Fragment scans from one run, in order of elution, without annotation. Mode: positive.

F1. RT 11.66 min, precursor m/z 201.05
BIG PEAKS, over 30%: 55.056	67.056	69.071	74.062	81.071	88.077	98.986	102.093	108.046	137.966 | MID-SIZE PEAKS, 5 to 30%: 56.059	56.916	56.966	57.035	57.071	59.051	67.059	70.075	71.051	79.056	83.051	84.961	91.056	93.072	95.087	111.046	111.119	114.950	145.066	156.985	159.948	173.062	175.035

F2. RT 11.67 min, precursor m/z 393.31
BIG PEAKS, over 30%: 84.082	149.025 | MID-SIZE PEAKS, 5 to 30%: 80.925	89.975	150.028	168.105 | SMALL PEAKS, up to 5%: 61.001	151.040

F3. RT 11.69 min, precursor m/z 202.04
BIG PEAKS, over 30%: 68.999	81.071	84.961	98.986	108.046	115.041	133.052	147.083	157.052	157.067	161.062	175.035 | MID-SIZE PEAKS, 5 to 30%: 55.056	56.966	57.071	67.056	69.071	71.051	72.882	75.027	79.056	83.051	87.009	91.056	95.087	105.072	109.103	111.010	114.950	119.087	129.020	129.072	131.052	131.062	133.067	137.966

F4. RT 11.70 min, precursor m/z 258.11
BIG PEAKS, over 30%: 104.109 | MID-SIZE PEAKS, 5 to 30%: 56.966	57.071	60.082	72.881	75.028	76.041	84.961	86.098	89.975	93.071	95.087	125.002	175.115	202.023	217.076 | SMALL PEAKS, up to 5%: 69.072	77.952	81.058	105.072

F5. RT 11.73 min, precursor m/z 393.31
BIG PEAKS, over 30%: 84.082 | MID-SIZE PEAKS, 5 to 30%: 149.026	150.029	168.104 | SMALL PEAKS, up to 5%: 72.881	100.967	102.880	198.115

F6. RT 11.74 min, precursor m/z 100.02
BIG PEAKS, over 30%: 55.056	69.035	83.051	83.087 | MID-SIZE PEAKS, 5 to 30%: 53.040	55.019	58.067	59.051	70.038	71.051	79.056	81.036	81.072	89.977

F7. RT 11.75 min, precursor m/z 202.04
BIG PEAKS, over 30%: 55.056	56.966	67.056	81.071	84.961	105.072	108.046	133.051	157.052	157.067	161.062	175.035 | MID-SIZE PEAKS, 5 to 30%: 57.071	68.998	69.071	91.056	93.072	95.088	98.986	101.061	107.087	111.009	113.874	115.040	119.087	121.067	129.020	129.072	133.067	137.965	147.082	147.907	159.046	167.109	175.079	180.017

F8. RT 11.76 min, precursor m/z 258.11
BIG PEAKS, over 30%: 104.109 | MID-SIZE PEAKS, 5 to 30%: 56.966	57.071	67.056	75.028	76.041	81.071	84.961	86.098	91.056	93.038	93.072	95.051	95.087	105.072	113.872	125.002	219.236	241.022	258.113 | SMALL PEAKS, up to 5%: 55.056	60.082	77.040	80.997	107.050	107.087	143.149

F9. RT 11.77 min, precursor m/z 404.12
BIG PEAKS, over 30%: 84.083	97.030	149.047	151.026	361.243 | MID-SIZE PEAKS, 5 to 30%: 69.035	150.047	151.044	152.027	153.023	169.037	360.241	362.241 | SMALL PEAKS, up to 5%: 74.098	88.125	91.056	91.118	131.052	168.058	181.051	244.827	265.137	276.163	372.106

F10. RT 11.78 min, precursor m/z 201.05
BIG PEAKS, over 30%: 69.071	81.072	88.078 | MID-SIZE PEAKS, 5 to 30%: 55.056	57.071	67.056	69.035	70.075	74.062	83.051	98.986	102.093	109.104	110.843	114.950	159.948	175.035	196.985

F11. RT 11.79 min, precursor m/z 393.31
BIG PEAKS, over 30%: 84.082 | MID-SIZE PEAKS, 5 to 30%: 74.098	75.028	120.083	149.025	150.029	151.027	168.104	246.114 | SMALL PEAKS, up to 5%: 56.966	57.071	70.067	72.881	86.098	93.039	113.874	122.098	151.040

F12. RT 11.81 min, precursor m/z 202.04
BIG PEAKS, over 30%: 67.056	84.961	95.088	105.072	108.046	157.052	157.067	161.062	175.035 | MID-SIZE PEAKS, 5 to 30%: 55.056	56.966	68.998	69.071	71.051	72.882	75.028	79.056	81.072	83.051	89.975	89.980	91.056	93.072	98.986	107.087	109.103	113.878	115.041	119.087	129.020	129.072	133.052	133.067	137.967	145.067	175.079

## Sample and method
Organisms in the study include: Bacteria, Fungi
MS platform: Q Exactive Plus
Preparation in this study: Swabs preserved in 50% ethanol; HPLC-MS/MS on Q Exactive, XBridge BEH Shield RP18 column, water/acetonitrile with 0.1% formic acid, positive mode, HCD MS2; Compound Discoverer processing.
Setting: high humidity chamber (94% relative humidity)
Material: building material coupon swab
Data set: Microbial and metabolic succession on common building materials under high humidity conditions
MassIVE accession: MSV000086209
